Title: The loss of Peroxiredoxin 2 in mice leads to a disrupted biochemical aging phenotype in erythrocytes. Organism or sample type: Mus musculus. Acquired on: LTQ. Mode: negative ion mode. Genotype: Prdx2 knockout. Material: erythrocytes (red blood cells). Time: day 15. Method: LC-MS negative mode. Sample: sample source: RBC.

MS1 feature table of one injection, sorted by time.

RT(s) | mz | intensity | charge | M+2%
321 | 393.3 | 8.0e3 | - | -
321 | 553.3 | 7.9e3 | - | -
321 | 274.2 | 7.9e3 | - | -
321 | 412.6 | 7.6e3 | - | -
321 | 556.0 | 7.5e3 | - | -
321 | 805.5 | 7.4e3 | - | -
321 | 847.4 | 7.1e3 | - | -
321 | 854.5 | 7.1e3 | 1 | -
321 | 716.7 | 6.9e3 | - | -
321 | 593.9 | 6.2e3 | - | -
321 | 264.5 | 6.1e3 | - | -
321 | 644.6 | 4.9e3 | - | -
321 | 584.9 | 4.1e3 | - | -
321 | 750.6 | 4.1e3 | - | -
321 | 810.4 | 1.5e4 | 1 | -
321 | 479.3 | 1.3e4 | - | -
321 | 219.2 | 1.1e4 | - | -
321 | 535.6 | 1.1e4 | - | -
321 | 463.5 | 1.0e4 | - | -
321 | 260.2 | 8.0e3 | - | -
321 | 818.6 | 7.6e3 | - | -
321 | 464.9 | 7.4e3 | - | -
321 | 532.1 | 6.8e3 | - | -
321 | 453.7 | 6.2e3 | - | -
321 | 288.2 | 6.2e3 | - | -
321 | 803.1 | 6.1e3 | - | -
321 | 765.5 | 6.0e3 | 1 | -
321 | 247.3 | 5.8e3 | - | -
321 | 216.4 | 5.4e3 | - | -
321 | 721.5 | 4.9e3 | - | -
321 | 642.5 | 3.6e3 | - | -
321 | 693.3 | 3.2e3 | - | -
321 | 896.4 | 2.6e3 | - | -
321 | 440.3 | 1.0e4 | - | -
321 | 885.0 | 1.0e4 | - | -
321 | 407.3 | 8.9e3 | - | -
321 | 224.3 | 8.3e3 | - | -
321 | 234.2 | 6.9e3 | - | -
321 | 611.9 | 6.7e3 | - | -
321 | 530.5 | 5.1e3 | - | -
